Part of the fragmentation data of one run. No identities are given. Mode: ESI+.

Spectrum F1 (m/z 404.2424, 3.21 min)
```
ion 89.0599: 999
ion 133.0858: 793
ion 144.0782: 405
ion 166.0898: 510
ion 177.1123: 527
ion 188.1043: 415
ion 232.1308: 209
ion 254.1396: 235
ion 395.2275: 533
ion 395.7297: 308
```

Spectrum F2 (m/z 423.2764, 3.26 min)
```
ion 89.0601: 999
ion 133.0876: 926
ion 166.0918: 259
ion 177.1109: 497
ion 199.1245: 212
ion 210.1189: 203
ion 221.1396: 270
ion 243.1510: 223
ion 406.2514: 601
ion 406.7493: 262
```

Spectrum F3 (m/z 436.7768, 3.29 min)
```
ion 89.0603: 849
ion 131.0689: 104
ion 133.0868: 999
ion 155.0996: 212
ion 177.1128: 580
ion 199.1267: 208
ion 221.1385: 399
ion 243.1525: 161
ion 428.2557: 140
ion 435.2226: 88
```

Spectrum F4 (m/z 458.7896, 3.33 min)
```
ion 87.0455: 99
ion 89.0601: 999
ion 102.0668: 89
ion 124.0803: 106
ion 133.0867: 694
ion 177.1127: 552
ion 188.1023: 87
ion 199.1289: 147
ion 221.1384: 305
ion 450.2756: 175
```

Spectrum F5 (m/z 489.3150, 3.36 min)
```
ion 89.0609: 884
ion 133.0870: 999
ion 177.1127: 312
ion 221.1379: 377
ion 232.1273: 127
ion 243.1495: 217
ion 265.1647: 143
ion 472.3007: 146
ion 480.7968: 199
ion 483.2790: 308
```

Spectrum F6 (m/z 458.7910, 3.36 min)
```
ion 89.0610: 820
ion 103.0412: 200
ion 133.0856: 999
ion 155.1007: 115
ion 177.1103: 306
ion 199.1240: 190
ion 210.1228: 113
ion 221.1396: 115
ion 243.1543: 184
ion 457.2320: 85
```

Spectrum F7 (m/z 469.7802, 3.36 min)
```
ion 89.0610: 867
ion 103.0391: 215
ion 133.0867: 999
ion 155.0996: 387
ion 166.0914: 434
ion 177.1138: 700
ion 221.1393: 189
ion 450.2807: 219
ion 458.7855: 307
ion 461.2654: 235
```

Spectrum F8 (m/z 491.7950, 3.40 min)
```
ion 89.0606: 830
ion 124.0819: 205
ion 133.0862: 999
ion 155.0984: 272
ion 166.0912: 252
ion 177.1133: 758
ion 221.1389: 347
ion 480.8030: 329
ion 481.3037: 175
ion 483.2831: 269
```

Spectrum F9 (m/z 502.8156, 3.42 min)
```
ion 87.0429: 144
ion 89.0601: 999
ion 102.0679: 127
ion 133.0867: 570
ion 155.1030: 108
ion 177.1136: 641
ion 188.1045: 115
ion 199.1273: 246
ion 221.1364: 330
ion 501.2564: 226
```

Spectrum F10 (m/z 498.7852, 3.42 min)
```
ion 87.0454: 200
ion 89.0608: 999
ion 103.0370: 208
ion 133.0879: 676
ion 177.1122: 691
ion 221.1418: 458
ion 232.1289: 140
ion 251.1101: 265
ion 487.7999: 225
ion 488.2892: 143
```

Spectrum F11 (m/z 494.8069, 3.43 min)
```
ion 89.0609: 817
ion 102.0634: 122
ion 131.0702: 142
ion 133.0853: 999
ion 155.1002: 649
ion 168.1055: 145
ion 177.1114: 776
ion 190.1276: 122
ion 199.1246: 320
ion 221.1389: 238
```

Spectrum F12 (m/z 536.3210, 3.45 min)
```
ion 89.0600: 776
ion 133.0871: 999
ion 177.1146: 407
ion 193.0487: 200
ion 221.1395: 239
ion 524.8308: 284
ion 525.3275: 272
ion 527.3094: 586
ion 527.8119: 414
ion 536.3224: 257
```

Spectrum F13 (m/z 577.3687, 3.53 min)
```
ion 89.0608: 920
ion 133.0870: 999
ion 177.1134: 676
ion 221.1387: 273
ion 243.1535: 228
ion 568.8539: 864
ion 569.3595: 492
ion 569.8620: 264
ion 571.3344: 395
ion 577.3698: 816
```

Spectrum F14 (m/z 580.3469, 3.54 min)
```
ion 89.0610: 756
ion 133.0863: 999
ion 144.0790: 214
ion 177.1138: 601
ion 221.1376: 321
ion 568.8480: 146
ion 571.3342: 320
ion 577.3724: 237
ion 577.8701: 160
ion 580.3471: 275
```

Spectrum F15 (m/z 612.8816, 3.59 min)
```
ion 87.0453: 127
ion 89.0597: 892
ion 131.0714: 173
ion 133.0880: 999
ion 177.1163: 332
ion 199.1262: 121
ion 221.1418: 417
ion 611.2739: 119
ion 611.3337: 233
ion 612.8765: 199
```

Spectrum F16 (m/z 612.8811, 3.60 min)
```
ion 87.0450: 149
ion 89.0606: 547
ion 133.0863: 999
ion 177.1123: 507
ion 199.1279: 389
ion 221.1399: 711
ion 254.1474: 121
ion 265.1668: 169
ion 611.3289: 337
ion 612.8804: 241
```

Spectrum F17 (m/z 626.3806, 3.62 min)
```
ion 89.0602: 501
ion 133.0867: 289
ion 177.1125: 223
ion 221.1414: 175
ion 243.1545: 190
ion 541.0068: 135
ion 623.0322: 999
ion 623.8762: 259
ion 624.0331: 304
ion 624.3848: 135
```

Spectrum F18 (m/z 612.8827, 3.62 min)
```
ion 89.0607: 951
ion 124.0815: 166
ion 133.0869: 999
ion 177.1127: 272
ion 180.1037: 147
ion 199.1281: 132
ion 221.1409: 198
ion 235.1175: 147
ion 243.1521: 144
ion 317.7043: 166
```

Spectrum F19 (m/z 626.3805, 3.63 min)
```
ion 89.0607: 500
ion 133.0874: 488
ion 177.1121: 489
ion 221.1391: 187
ion 243.1548: 149
ion 394.9777: 153
ion 623.0338: 999
ion 623.8806: 101
ion 624.0350: 379
ion 624.3718: 162
```

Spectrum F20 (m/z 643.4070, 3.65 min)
```
ion 89.0608: 999
ion 118.0366: 149
ion 125.0914: 152
ion 133.0854: 963
ion 177.1145: 480
ion 221.1398: 165
ion 561.3730: 188
ion 626.4079: 165
ion 634.8998: 493
ion 643.4106: 548
```

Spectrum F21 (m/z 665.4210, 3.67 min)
```
ion 79.0564: 218
ion 89.0580: 527
ion 103.0378: 147
ion 133.0872: 999
ion 177.1108: 484
ion 221.1356: 169
ion 656.9115: 230
ion 657.4047: 267
ion 659.3887: 181
ion 665.4279: 702
```

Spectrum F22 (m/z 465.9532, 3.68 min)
```
ion 89.0607: 999
ion 102.0676: 246
ion 124.0819: 260
ion 133.0881: 739
ion 166.0908: 273
ion 168.1115: 244
ion 177.1119: 782
ion 188.1058: 525
ion 210.1184: 320
ion 232.1331: 263
```

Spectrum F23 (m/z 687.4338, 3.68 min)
```
ion 80.0544: 136
ion 89.0609: 656
ion 133.0865: 447
ion 166.0892: 161
ion 177.0901: 152
ion 177.1134: 363
ion 265.1682: 196
ion 678.9283: 409
ion 679.4248: 229
ion 687.4351: 999
```

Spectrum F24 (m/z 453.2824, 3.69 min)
```
ion 89.0606: 999
ion 90.0648: 277
ion 102.0687: 164
ion 124.0805: 156
ion 133.0872: 616
ion 144.0772: 175
ion 164.1068: 160
ion 175.0961: 133
ion 177.1123: 223
ion 215.1282: 270
```

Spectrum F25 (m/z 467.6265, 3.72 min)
```
ion 89.0597: 373
ion 102.0688: 207
ion 133.0869: 337
ion 177.1122: 224
ion 199.1239: 103
ion 215.1290: 999
ion 221.1421: 115
ion 259.1613: 113
ion 435.2595: 288
ion 453.2711: 158
```

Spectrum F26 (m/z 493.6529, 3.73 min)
```
ion 89.0600: 996
ion 102.0682: 183
ion 133.0857: 999
ion 166.0909: 211
ion 177.1129: 637
ion 188.1073: 239
ion 199.1260: 118
ion 221.1398: 319
ion 265.1683: 118
ion 414.3385: 143
```

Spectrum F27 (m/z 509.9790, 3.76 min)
```
ion 89.0607: 999
ion 102.0687: 254
ion 133.0863: 777
ion 177.1126: 394
ion 188.1052: 179
ion 215.1291: 777
ion 221.1400: 402
ion 259.1559: 143
ion 265.1646: 227
ion 497.2863: 131
```

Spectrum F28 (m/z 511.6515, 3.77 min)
```
ion 89.0600: 467
ion 133.0853: 281
ion 155.0997: 163
ion 177.1143: 173
ion 215.1282: 999
ion 221.1405: 89
ion 259.1512: 101
ion 303.1794: 142
ion 479.2891: 266
ion 497.2994: 200
```

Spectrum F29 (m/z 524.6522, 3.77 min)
```
ion 80.0551: 292
ion 87.0425: 247
ion 89.0597: 758
ion 102.0690: 323
ion 131.0715: 225
ion 133.0874: 999
ion 166.0905: 361
ion 177.1112: 888
ion 210.1160: 453
ion 254.1452: 380
```

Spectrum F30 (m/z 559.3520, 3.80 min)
```
ion 89.0607: 91
ion 133.0883: 65
ion 197.1171: 65
ion 215.1278: 999
ion 216.1310: 82
ion 259.1558: 136
ion 303.1802: 68
ion 523.3105: 177
ion 541.3221: 203
ion 559.3546: 95
```

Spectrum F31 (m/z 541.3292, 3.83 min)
```
ion 89.0600: 645
ion 133.0858: 861
ion 166.0901: 189
ion 177.1149: 312
ion 215.1294: 999
ion 221.1334: 214
ion 259.1537: 151
ion 265.1657: 165
ion 391.2305: 169
ion 523.3086: 244
```

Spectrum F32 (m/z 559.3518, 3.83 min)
```
ion 89.0606: 128
ion 133.0870: 140
ion 177.1140: 86
ion 215.1286: 999
ion 216.1315: 134
ion 259.1528: 99
ion 303.1836: 157
ion 523.3121: 138
ion 541.3196: 235
ion 559.3522: 158
```

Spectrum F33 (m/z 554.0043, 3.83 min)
```
ion 89.0605: 720
ion 124.0796: 147
ion 133.0869: 723
ion 155.1005: 156
ion 177.1147: 406
ion 199.1266: 149
ion 215.1314: 999
ion 221.1390: 338
ion 303.1795: 150
ion 523.3160: 134
```

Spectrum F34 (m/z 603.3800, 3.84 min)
```
ion 89.0616: 72
ion 133.0878: 84
ion 215.1294: 999
ion 216.1331: 78
ion 259.1548: 171
ion 303.1791: 121
ion 567.3340: 144
ion 585.3498: 144
ion 586.3560: 67
ion 603.3796: 166
```

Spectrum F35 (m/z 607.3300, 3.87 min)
```
ion 133.0865: 19
ion 215.1288: 50
ion 216.1325: 26
ion 303.1813: 15
ion 563.2983: 16
ion 578.6921: 13
ion 587.3472: 40
ion 604.3788: 101
ion 605.3751: 29
ion 607.3306: 999
```

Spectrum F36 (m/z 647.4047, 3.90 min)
```
ion 89.0612: 91
ion 133.0863: 95
ion 215.1282: 999
ion 216.1334: 132
ion 241.1428: 55
ion 259.1552: 143
ion 303.1794: 115
ion 611.3640: 90
ion 629.3776: 103
ion 647.4062: 243
```

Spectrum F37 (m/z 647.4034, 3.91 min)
```
ion 89.0588: 85
ion 133.0874: 134
ion 215.1290: 999
ion 216.1326: 143
ion 259.1530: 169
ion 303.1819: 154
ion 347.2108: 65
ion 611.3657: 105
ion 629.3721: 134
ion 647.4011: 290
```

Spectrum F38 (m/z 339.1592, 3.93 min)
```
ion 91.0537: 117
ion 129.0708: 75
ion 145.1002: 72
ion 167.0842: 130
ion 172.1383: 81
ion 198.1861: 98
ion 247.1737: 111
ion 306.1401: 88
ion 331.2065: 120
ion 339.1563: 999
```

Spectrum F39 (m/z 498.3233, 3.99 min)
```
ion 89.0612: 345
ion 133.0856: 85
ion 177.1161: 80
ion 190.1271: 80
ion 199.1341: 999
ion 200.1315: 127
ion 221.1401: 104
ion 243.1513: 176
ion 375.2533: 79
ion 463.2957: 111
```

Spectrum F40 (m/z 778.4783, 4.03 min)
```
ion 89.0624: 172
ion 133.0880: 250
ion 215.1283: 783
ion 216.1303: 135
ion 259.1556: 216
ion 260.1558: 77
ion 303.1794: 169
ion 347.2037: 99
ion 391.2356: 114
ion 778.4853: 999
```

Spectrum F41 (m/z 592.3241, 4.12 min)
```
ion 133.0858: 278
ion 178.1207: 111
ion 199.1340: 107
ion 221.1392: 103
ion 243.1490: 96
ion 299.1408: 406
ion 406.2106: 182
ion 466.2330: 999
ion 467.2386: 237
ion 592.3306: 603
```

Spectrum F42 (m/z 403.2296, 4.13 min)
```
ion 101.0576: 78
ion 120.0431: 88
ion 142.0484: 90
ion 224.9041: 83
ion 232.9284: 78
ion 291.1154: 98
ion 306.9042: 78
ion 350.7725: 103
ion 398.1275: 128
ion 403.2350: 999
```

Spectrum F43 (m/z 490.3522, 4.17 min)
```
ion 112.0766: 117
ion 136.0125: 136
ion 156.0168: 130
ion 209.1320: 165
ion 383.2893: 188
ion 412.3314: 162
ion 430.3234: 250
ion 431.3352: 188
ion 451.2581: 120
ion 490.3584: 999
```

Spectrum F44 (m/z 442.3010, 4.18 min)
```
ion 89.0574: 44
ion 115.0737: 47
ion 133.0888: 46
ion 143.1076: 999
ion 144.1098: 183
ion 177.1126: 78
ion 210.2312: 41
ion 425.2758: 467
ion 426.2743: 78
ion 442.3013: 229
```

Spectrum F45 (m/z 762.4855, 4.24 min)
```
ion 89.0610: 149
ion 197.0992: 119
ion 199.1332: 999
ion 200.1429: 247
ion 349.1514: 142
ion 563.2729: 125
ion 666.2766: 129
ion 727.4585: 149
ion 729.4941: 135
ion 762.4780: 826
```

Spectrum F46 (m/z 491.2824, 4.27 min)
```
ion 111.0732: 86
ion 161.1394: 104
ion 166.0894: 130
ion 183.1970: 91
ion 255.2071: 102
ion 285.0709: 102
ion 294.1949: 102
ion 412.3170: 150
ion 472.3406: 95
ion 491.2876: 999
```

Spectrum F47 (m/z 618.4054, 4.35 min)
```
ion 143.1075: 999
ion 243.9420: 135
ion 245.9398: 167
ion 290.9284: 112
ion 331.9515: 154
ion 393.9744: 130
ion 475.9962: 166
ion 540.0067: 289
ion 558.0139: 130
ion 618.4111: 857
```

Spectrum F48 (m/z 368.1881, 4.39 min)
```
ion 97.0118: 125
ion 132.0148: 154
ion 136.9311: 141
ion 166.8692: 109
ion 199.0305: 103
ion 212.0731: 157
ion 307.1511: 276
ion 327.0500: 122
ion 340.2201: 209
ion 368.1928: 999
```

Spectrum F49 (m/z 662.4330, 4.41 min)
```
ion 81.0715: 149
ion 121.0790: 155
ion 133.0859: 341
ion 143.1076: 999
ion 360.1747: 159
ion 468.7914: 165
ion 592.1667: 135
ion 645.4161: 226
ion 659.2750: 142
ion 662.4412: 810
```

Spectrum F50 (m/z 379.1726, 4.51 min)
```
ion 85.0642: 648
ion 111.0806: 508
ion 155.1056: 526
ion 159.1169: 561
ion 177.1257: 526
ion 188.1197: 561
ion 240.1643: 561
ion 319.1564: 999
ion 330.0986: 543
ion 361.2887: 719
```

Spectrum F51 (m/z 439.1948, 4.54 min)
```
ion 129.0708: 163
ion 177.1361: 160
ion 259.1282: 132
ion 289.0949: 132
ion 379.1760: 319
ion 381.2209: 132
ion 406.0417: 166
ion 413.1008: 121
ion 416.4634: 121
ion 439.1988: 999
```

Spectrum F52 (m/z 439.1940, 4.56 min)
```
ion 86.0967: 83
ion 125.0279: 75
ion 131.0826: 81
ion 160.8823: 83
ion 178.1314: 69
ion 199.1336: 71
ion 319.1523: 127
ion 379.1743: 117
ion 401.9452: 75
ion 439.1976: 999
```

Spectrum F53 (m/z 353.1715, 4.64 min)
```
ion 97.0665: 133
ion 123.0476: 101
ion 179.1139: 101
ion 180.1404: 127
ion 192.8682: 86
ion 195.1317: 92
ion 234.1011: 89
ion 322.6653: 113
ion 336.2088: 98
ion 353.1720: 999
```

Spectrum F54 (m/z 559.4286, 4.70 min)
```
ion 99.0438: 144
ion 99.0820: 175
ion 115.0750: 150
ion 117.0921: 614
ion 169.1241: 187
ion 175.1371: 337
ion 233.1765: 277
ion 256.1734: 147
ion 541.3913: 999
ion 542.4052: 232
```

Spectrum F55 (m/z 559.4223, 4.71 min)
```
ion 89.0631: 316
ion 117.0920: 954
ion 142.0383: 221
ion 175.1354: 638
ion 176.1319: 216
ion 233.1754: 728
ion 234.1864: 211
ion 291.2180: 211
ion 541.3989: 567
ion 557.2954: 999
```

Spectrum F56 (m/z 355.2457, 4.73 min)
```
ion 144.0927: 48
ion 158.0721: 54
ion 189.1623: 58
ion 236.9031: 46
ion 238.8612: 48
ion 286.0294: 61
ion 294.2216: 63
ion 315.0645: 46
ion 337.2004: 46
ion 355.2485: 999
```

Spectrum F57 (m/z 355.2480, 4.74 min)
```
ion 119.0874: 37
ion 131.0871: 48
ion 153.0066: 41
ion 161.0995: 51
ion 163.0194: 52
ion 184.0234: 54
ion 239.0917: 44
ion 259.2119: 35
ion 277.0583: 60
ion 355.2475: 999
```

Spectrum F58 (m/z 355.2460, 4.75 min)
```
ion 95.0455: 83
ion 95.0880: 95
ion 129.0711: 77
ion 239.0625: 98
ion 296.8766: 101
ion 305.1085: 80
ion 324.2048: 95
ion 337.1379: 126
ion 347.2061: 108
ion 355.2481: 999
```

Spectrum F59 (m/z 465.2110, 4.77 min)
```
ion 107.0867: 151
ion 119.0818: 166
ion 175.1507: 107
ion 185.1313: 119
ion 187.1422: 127
ion 207.0668: 122
ion 345.1646: 228
ion 408.1495: 133
ion 443.7792: 122
ion 465.2130: 999
```

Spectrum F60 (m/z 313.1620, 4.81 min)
```
ion 98.9869: 92
ion 101.0612: 92
ion 133.0847: 99
ion 142.0745: 85
ion 151.1108: 78
ion 239.0582: 92
ion 240.9488: 112
ion 273.1418: 78
ion 311.0505: 82
ion 313.1603: 999
```

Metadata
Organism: Homo sapiens
MS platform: maXis impact HD
Preparation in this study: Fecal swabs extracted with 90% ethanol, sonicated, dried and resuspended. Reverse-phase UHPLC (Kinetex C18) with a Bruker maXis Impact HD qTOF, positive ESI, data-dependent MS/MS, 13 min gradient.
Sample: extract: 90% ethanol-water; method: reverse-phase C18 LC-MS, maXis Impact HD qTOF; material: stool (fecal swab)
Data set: American Gut Phase 1 - Metabolomics
